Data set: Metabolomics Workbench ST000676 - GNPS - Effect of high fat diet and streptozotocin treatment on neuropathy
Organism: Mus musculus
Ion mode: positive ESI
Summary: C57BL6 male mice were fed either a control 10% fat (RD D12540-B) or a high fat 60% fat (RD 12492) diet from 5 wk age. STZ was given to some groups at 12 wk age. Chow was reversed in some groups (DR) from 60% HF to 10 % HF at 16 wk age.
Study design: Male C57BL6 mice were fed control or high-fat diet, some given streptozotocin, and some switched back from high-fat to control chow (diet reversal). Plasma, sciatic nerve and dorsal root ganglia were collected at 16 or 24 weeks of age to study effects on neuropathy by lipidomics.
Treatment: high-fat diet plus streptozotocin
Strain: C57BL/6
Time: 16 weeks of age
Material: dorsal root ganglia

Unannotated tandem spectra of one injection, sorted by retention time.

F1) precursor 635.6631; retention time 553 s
71.0622 : 31
88.1152 : 17
123.1234 : 17
165.0900 : 13
177.1288 : 16
282.3157 : 25
338.3504 : 12
338.3816 : 12
356.3930 : 19
356.4245 : 6
357.3893 : 36
366.3333 : 13
369.3394 : 10
543.5836 : 12
548.5468 : 12
548.5630 : 54
548.6017 : 21
561.5660 : 12
561.5991 : 53
561.6230 : 16
564.5948 : 12
564.6139 : 32
565.6010 : 100
577.6017 : 30
590.6360 : 8
608.6498 : 21
608.6849 : 35
617.6280 : 94
617.6782 : 6
618.4163 : 12
618.4547 : 12

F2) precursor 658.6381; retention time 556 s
360.3518 : 15
640.6273 : 100
658.6409 : 11

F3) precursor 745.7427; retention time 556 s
88.1129 : 3
354.4053 : 2
355.4105 : 3
466.5310 : 63
467.5372 : 100
604.5328 : 2

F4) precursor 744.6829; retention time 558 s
354.4077 : 10
466.5345 : 100
603.5293 : 9
629.5417 : 2

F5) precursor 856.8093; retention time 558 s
184.0724 : 8
466.5330 : 100
578.6269 : 2
694.6785 : 3
715.6716 : 3
761.5070 : 18
773.5396 : 10
791.5502 : 12
791.5784 : 2
793.7292 : 2
821.6044 : 4
856.8064 : 6

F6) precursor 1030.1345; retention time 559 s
184.0817 : 3
465.0613 : 3
466.5351 : 100
480.5208 : 17
481.5271 : 4
548.5840 : 2
637.6633 : 4
935.5953 : 2
944.6945 : 3
1012.8887 : 10

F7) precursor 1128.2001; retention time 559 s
284.2984 : 3
466.5128 : 3
550.5677 : 2
552.6196 : 2
564.6024 : 100
578.6708 : 6
579.5794 : 4
579.6165 : 5
579.6644 : 4
580.6350 : 9
606.6406 : 6
835.7957 : 11
1128.1993 : 80

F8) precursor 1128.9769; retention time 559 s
466.5321 : 100
564.6148 : 6
565.6014 : 6
565.6282 : 4
607.6509 : 4
662.6061 : 2
1070.8754 : 3
1128.9683 : 87

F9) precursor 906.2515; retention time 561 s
207.0342 : 1
221.0813 : 3
266.9921 : 1
281.0534 : 4
295.0970 : 1
341.0162 : 4
355.0716 : 12
400.9841 : 1
415.0485 : 1
429.0883 : 16
489.0387 : 1
503.1020 : 1
503.1174 : 1
577.1365 : 1
651.1290 : 1
847.6484 : 1
889.2371 : 1
890.5849 : 1
906.2570 : 100

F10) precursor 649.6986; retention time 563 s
59.0624 : 16
102.1301 : 24
310.3106 : 17
339.2915 : 4
352.3647 : 10
354.3698 : 7
366.3673 : 20
548.5320 : 4
548.5859 : 34
562.5913 : 56
565.5963 : 7
565.6299 : 6
566.5803 : 6
575.6226 : 4
576.6279 : 4
590.5925 : 6
590.6273 : 18
590.6559 : 4
591.6303 : 100
593.6155 : 35
602.6158 : 4
615.6534 : 5
615.6895 : 5
631.6172 : 8
631.6385 : 20
631.6737 : 23
632.3594 : 5
632.6292 : 9
632.6790 : 9

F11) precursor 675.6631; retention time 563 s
360.3533 : 15
640.6277 : 100
658.6409 : 3
675.6636 : 14

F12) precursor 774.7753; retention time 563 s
88.1134 : 7
184.0726 : 23
185.9854 : 2
338.3091 : 7
338.3392 : 5
339.2889 : 19
382.4430 : 11
383.4468 : 16
384.4476 : 8
385.2668 : 3
477.4174 : 2
496.5357 : 2
496.5698 : 1
566.5971 : 2
594.5695 : 1
603.5397 : 17
612.5891 : 2
633.5802 : 16
659.5750 : 6
659.6014 : 7
686.6686 : 2
687.6897 : 9
698.6857 : 2
714.4736 : 2
716.7175 : 7
716.7307 : 3
716.7604 : 2
731.5023 : 6
739.6799 : 2
756.6262 : 5
756.7570 : 2
756.7849 : 3
757.6348 : 2
757.6725 : 1
774.7841 : 100
